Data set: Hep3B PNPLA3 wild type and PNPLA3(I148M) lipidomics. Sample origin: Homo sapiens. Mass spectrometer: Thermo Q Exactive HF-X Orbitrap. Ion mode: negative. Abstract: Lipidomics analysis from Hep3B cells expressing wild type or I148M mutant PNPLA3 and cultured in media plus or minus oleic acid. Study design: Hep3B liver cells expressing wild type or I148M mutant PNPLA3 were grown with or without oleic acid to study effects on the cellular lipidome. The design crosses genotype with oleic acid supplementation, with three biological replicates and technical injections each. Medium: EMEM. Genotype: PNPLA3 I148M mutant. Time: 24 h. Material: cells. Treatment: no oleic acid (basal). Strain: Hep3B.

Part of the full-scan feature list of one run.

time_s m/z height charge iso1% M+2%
63 313.0695 4.0e4 - - -
63 433.0903 3.7e4 - - -
64 431.0297 4.7e4 - - -
65 505.0488 2.3e5 1 32 17
65 258.0771 9.3e4 1 21 -
65 253.1443 4.5e4 - - -
65 447.1065 3.7e4 - - -
65 433.1406 5.5e4 1 41 -
65 373.0453 4.3e4 1 37 -
66 423.1636 1.7e5 1 24 -
66 348.9539 3.8e4 - - -
67 212.8814 2.5e5 - - -
67 300.0965 2.3e5 - - -
67 271.0160 2.0e5 - - -
67 365.1069 8.8e4 1 16 -
67 401.1790 8.3e4 - - -
67 459.2025 7.9e4 1 31 -
67 224.8032 6.0e4 - - -
67 376.0676 5.2e4 1 25 -
67 214.8789 5.1e4 - - -
67 233.8900 4.6e4 - - -
67 226.8009 4.3e4 - - -
67 214.4911 4.1e4 - - -
68 579.0674 1.7e5 1 38 21
68 232.9863 1.5e5 - - -
68 236.1051 7.9e4 1 17 -
68 235.1701 3.7e4 - - -
68 532.2616 3.7e4 - - -
69 499.1718 3.8e4 - - -
70 297.1529 2.5e5 1 20 7
70 407.1686 1.4e5 - - -
70 239.1286 1.1e5 1 16 -
70 565.0150 4.1e4 1 58 -
71 221.1545 5.5e4 - - -
72 356.0752 5.8e4 - - -
73 242.0820 2.2e5 1 16 -
74 387.2865 1.5e5 1 23 -
77 308.0750 5.2e4 - - -
78 243.1600 3.6e4 - - -
80 293.1396 1.1e5 1 21 -
81 353.2005 2.1e5 1 15 -
81 388.1556 8.2e4 - - -
81 278.1399 3.7e4 1 25 -
83 397.2265 9.9e4 1 23 5
85 441.2527 4.8e4 - - -
85 502.1487 4.1e4 1 32 -
90 315.2540 4.1e4 1 27 -
94 619.2892 6.6e4 1 33 -
94 498.2627 5.1e4 1 28 -
98 353.2004 3.2e5 1 18 4
98 415.3177 4.5e4 1 24 -
99 221.1544 4.3e4 1 21 -
99 346.1449 7.8e4 1 28 -
102 397.2264 1.8e5 1 19 -
102 340.2033 4.3e4 - - -
103 433.1808 1.7e5 1 36 7
104 512.2993 2.0e5 1 24 5
104 441.2527 9.4e4 1 19 -
105 391.2855 7.5e4 1 27 -
106 339.1998 1.7e5 - - -
106 424.2471 4.4e4 - - -
106 612.3309 3.7e4 - - -
107 485.2790 5.6e4 1 18 -
109 524.2783 1.2e5 1 26 -
109 405.1858 4.7e4 - - -
109 511.1829 3.7e4 - - -
111 250.1448 3.9e4 - - -
113 538.3151 2.7e5 1 29 6
113 588.3309 9.3e4 1 33 -
114 450.2627 7.8e4 1 23 -
115 500.2784 3.2e5 1 27 5
115 564.3306 6.3e4 1 29 -
116 552.2734 7.3e4 1 33 -
117 471.2670 9.8e4 1 29 -
117 476.2782 4.5e4 1 38 -
123 528.2732 1.3e5 1 24 -
123 264.1606 5.8e4 1 21 -
124 483.2729 1.4e5 1 27 -
126 526.3149 1.3e5 1 28 7
128 438.2625 4.8e4 1 30 -
129 337.2055 1.7e5 1 19 -
133 451.1257 1.0e5 1 25 13
134 552.3309 5.3e4 1 35 -
134 383.1384 4.2e4 1 22 -
137 464.2781 4.1e4 1 25 -
141 381.2316 1.0e5 1 29 -
146 381.1954 9.5e4 - - -
146 417.1721 4.8e4 1 26 -
148 425.2578 8.8e4 - - -
152 232.9862 1.8e5 - - -
152 384.9352 1.0e5 - - -
152 299.2014 4.4e4 - - -
152 540.5546 4.0e4 - - -
152 368.9614 3.9e4 - - -
153 540.3791 8.4e4 - - -
153 469.2837 5.4e4 - - -
153 348.9539 5.3e4 - - -
153 212.9104 4.1e4 - - -
153 540.0927 4.0e4 - - -
154 608.3180 2.4e5 1 32 -
